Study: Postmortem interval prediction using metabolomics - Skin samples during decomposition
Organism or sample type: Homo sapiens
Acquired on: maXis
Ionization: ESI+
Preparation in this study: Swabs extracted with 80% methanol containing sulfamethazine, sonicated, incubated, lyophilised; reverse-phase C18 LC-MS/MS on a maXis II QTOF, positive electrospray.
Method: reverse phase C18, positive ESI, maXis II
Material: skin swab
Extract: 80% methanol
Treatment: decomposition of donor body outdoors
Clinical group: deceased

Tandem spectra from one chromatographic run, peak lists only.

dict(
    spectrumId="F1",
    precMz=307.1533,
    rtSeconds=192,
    moz=np.array([307.1538,305.1317,213.1264,185.1112,123.0785,127.1161,231.0882,205.0807,245.1402,289.1387]),
    height=np.array([100.00,10.25,8.03,7.09,5.55,5.29,4.78,4.70,4.44,4.35])
)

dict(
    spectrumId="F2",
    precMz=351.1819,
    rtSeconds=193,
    moz=np.array([351.1817,349.1754,107.0541,161.0662,289.0924,327.1789,253.1120,294.1752,265.0678,333.1730]),
    height=np.array([100.00,12.57,8.26,8.26,7.80,7.80,7.22,6.87,6.75,6.52])
)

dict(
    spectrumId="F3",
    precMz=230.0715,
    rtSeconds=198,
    moz=np.array([105.0344,215.0253,207.0539,150.0601,197.0101,149.0602,212.1022,160.9946,163.0310,181.0456]),
    height=np.array([100.00,54.88,28.83,24.98,23.79,23.19,18.84,16.94,14.97,14.07])
)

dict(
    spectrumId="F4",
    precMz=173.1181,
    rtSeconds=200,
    moz=np.array([173.1147,109.0983,105.0359,119.0887,110.0862,155.1022,91.0501,150.0070,109.0594]),
    height=np.array([100.00,33.18,26.10,17.81,16.59,14.88,13.17,9.51,5.12])
)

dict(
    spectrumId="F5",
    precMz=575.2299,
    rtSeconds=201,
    moz=np.array([365.1343,337.1056,366.1433,261.1187,233.0828,263.1274,365.0432,267.1168,365.2053,335.1469]),
    height=np.array([100.00,23.62,19.37,8.26,7.10,6.87,5.40,4.49,3.57,3.30])
)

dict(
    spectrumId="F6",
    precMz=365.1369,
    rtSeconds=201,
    moz=np.array([365.1369,195.0971,363.1777,251.1342,349.2106,291.1679,312.0150,151.0523,242.9884,227.0901]),
    height=np.array([100.00,6.86,4.41,2.98,2.88,1.96,1.72,1.59,1.59,1.55])
)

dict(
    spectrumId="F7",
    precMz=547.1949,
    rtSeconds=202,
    moz=np.array([337.1036,338.1079,233.0803,339.1091]),
    height=np.array([100.00,19.31,13.66,3.52])
)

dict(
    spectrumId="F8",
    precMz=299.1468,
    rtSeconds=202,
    moz=np.array([107.0795,175.1006,281.1671,185.0669,212.1372,111.0392,199.0879,209.1124,281.1421,203.1042]),
    height=np.array([100.00,63.75,61.31,54.04,52.44,48.40,48.40,47.60,47.60,44.37])
)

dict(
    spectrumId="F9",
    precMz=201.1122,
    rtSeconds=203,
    moz=np.array([129.0550,201.1159,147.0676,111.0465,101.0593,113.1008,136.1238,102.0660,141.0973,95.0925]),
    height=np.array([100.00,76.27,63.38,53.22,40.21,7.10,6.93,6.74,6.65,6.48])
)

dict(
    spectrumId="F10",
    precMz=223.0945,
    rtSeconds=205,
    moz=np.array([223.0937,163.1149,191.0646,147.0829,187.1175,113.0586,187.0667,105.0360,91.0531,159.1118]),
    height=np.array([100.00,8.42,6.87,6.42,6.42,6.20,5.43,5.09,4.87,4.87])
)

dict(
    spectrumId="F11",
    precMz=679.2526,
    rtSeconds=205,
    moz=np.array([365.1391,337.1038,366.1420,351.1904,338.1020,367.2049,351.2228,335.1808,337.1971,335.1435]),
    height=np.array([100.00,49.83,20.50,8.56,8.37,6.83,6.48,5.60,4.72,4.06])
)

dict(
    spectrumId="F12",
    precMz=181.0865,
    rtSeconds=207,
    moz=np.array([105.0326,159.9642,123.0366,177.9448,93.0700,165.0886,163.0324,156.1283,163.1535]),
    height=np.array([100.00,47.19,33.59,26.39,24.00,22.00,18.01,15.60,13.20])
)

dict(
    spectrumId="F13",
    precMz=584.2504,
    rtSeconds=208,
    moz=np.array([268.0839,286.0870,269.0780,267.1573,124.0411,107.0524,250.0706,281.1477,268.1508,161.0979]),
    height=np.array([100.00,20.58,16.17,15.86,12.65,9.35,7.56,7.15,7.06,5.32])
)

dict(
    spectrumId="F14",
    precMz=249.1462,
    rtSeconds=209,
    moz=np.array([249.1428,167.0363,157.1060,215.0255,217.0343,205.1336,216.9789,107.0525,245.7576,214.9748]),
    height=np.array([100.00,2.63,2.49,2.34,2.34,2.30,2.20,1.87,1.87,1.48])
)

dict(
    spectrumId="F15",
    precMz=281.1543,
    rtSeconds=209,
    moz=np.array([187.1101,147.0819,161.0991,133.0667,107.0480,271.1398,265.2265,209.0516,167.1709,191.1768]),
    height=np.array([100.00,56.02,53.33,47.44,47.18,24.40,21.44,19.56,19.30,19.03])
)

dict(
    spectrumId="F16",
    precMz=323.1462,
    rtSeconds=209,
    moz=np.array([323.1465,173.1388,321.1647,265.1981,307.1469,307.1938,139.1159,165.1256,195.0375,301.1011]),
    height=np.array([100.00,14.28,12.61,12.31,12.31,11.40,10.79,10.33,10.33,9.27])
)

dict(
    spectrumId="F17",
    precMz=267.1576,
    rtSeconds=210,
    moz=np.array([267.1559,249.1541,245.0401,202.0893,189.0944,173.1301,151.1225,263.0473,178.9882,231.1270]),
    height=np.array([100.00,8.44,7.70,6.14,6.05,5.96,5.68,5.13,4.95,4.95])
)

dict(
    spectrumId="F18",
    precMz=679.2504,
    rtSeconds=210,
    moz=np.array([365.1365,337.1029,366.1321,365.0607,338.0997,367.1480,243.1001,367.2126,364.9733,363.1813]),
    height=np.array([100.00,41.41,13.24,6.65,6.43,5.61,5.22,4.20,3.92,3.78])
)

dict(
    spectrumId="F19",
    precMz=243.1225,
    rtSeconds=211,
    moz=np.array([225.1093,243.1196,179.1135,226.1158,151.1145,133.0975,189.0800,165.1300,161.0947,155.1145]),
    height=np.array([100.00,55.13,36.67,36.67,29.93,27.93,27.93,25.44,23.94,19.45])
)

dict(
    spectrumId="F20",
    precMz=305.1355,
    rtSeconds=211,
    moz=np.array([305.1390,179.0112,303.1557,303.1839,303.0798,241.0840,274.1213,175.1383,196.0688,97.0627]),
    height=np.array([100.00,17.65,14.53,12.68,12.32,11.77,11.21,11.03,10.85,10.48])
)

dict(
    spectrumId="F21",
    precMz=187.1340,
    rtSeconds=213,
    moz=np.array([187.1357,181.1280,123.1117,163.1152,122.0872,170.1265,170.0901,84.0937,133.1056,111.0875]),
    height=np.array([100.00,30.79,15.72,14.53,10.83,10.17,8.33,7.40,6.34,5.81])
)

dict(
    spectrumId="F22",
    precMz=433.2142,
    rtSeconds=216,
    moz=np.array([307.1718,233.0776,107.0539,307.1207,433.2145,308.1761,157.0520,245.1298,361.1866,131.0438]),
    height=np.array([100.00,47.73,31.74,28.42,25.51,25.32,25.10,24.90,23.24,20.75])
)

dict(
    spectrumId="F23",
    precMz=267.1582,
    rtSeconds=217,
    moz=np.array([267.1542,167.0367,127.0623,125.1025,249.1546,209.1517,237.1086,251.2095,167.1095,251.1237]),
    height=np.array([100.00,9.84,8.83,8.70,8.70,8.18,8.06,8.06,7.80,7.67])
)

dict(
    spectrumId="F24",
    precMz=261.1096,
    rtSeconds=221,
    moz=np.array([261.1095,201.1615,92.0589,244.1410,211.1985,204.0938,255.0863,235.0043,247.0803,233.0730]),
    height=np.array([100.00,7.92,7.68,6.75,6.40,6.05,6.05,5.94,5.70,5.59])
)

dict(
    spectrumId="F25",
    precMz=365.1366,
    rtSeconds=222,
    moz=np.array([365.1352,363.1904,311.2168,249.0817,165.0329,117.0965,248.0514,347.1851,121.0994,191.1163]),
    height=np.array([100.00,4.21,2.93,2.04,1.65,1.63,1.63,1.60,1.56,1.56])
)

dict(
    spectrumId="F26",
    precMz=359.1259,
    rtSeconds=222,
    moz=np.array([359.1218,163.0747,105.0369,307.1932,264.0444,147.1340,268.1416,164.0806,291.1968,340.1509]),
    height=np.array([100.00,78.32,38.87,26.20,20.85,20.28,18.87,18.31,18.31,18.03])
)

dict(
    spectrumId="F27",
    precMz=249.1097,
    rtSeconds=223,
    moz=np.array([149.0885,237.0287,197.9829,105.0387,197.0133,208.1281,179.1183,195.0762,233.1704,229.0400]),
    height=np.array([100.00,83.58,69.63,64.59,64.59,63.29,62.03,58.25,56.99,55.73])
)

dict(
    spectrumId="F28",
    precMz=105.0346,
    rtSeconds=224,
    moz=np.array([105.0333,95.0468]),
    height=np.array([100.00,7.20])
)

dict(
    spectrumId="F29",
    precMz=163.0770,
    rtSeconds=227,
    moz=np.array([163.0751,107.0671,101.0934,107.0565,105.0296,89.0585]),
    height=np.array([100.00,25.83,17.03,15.93,13.46,9.34])
)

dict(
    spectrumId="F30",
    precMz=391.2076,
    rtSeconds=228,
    moz=np.array([391.2123,389.2128,264.1038,233.0863,261.0993,388.2642,389.0716,255.0833,210.0826,229.1314]),
    height=np.array([100.00,25.73,19.80,12.05,11.39,11.39,11.22,10.89,10.39,9.74])
)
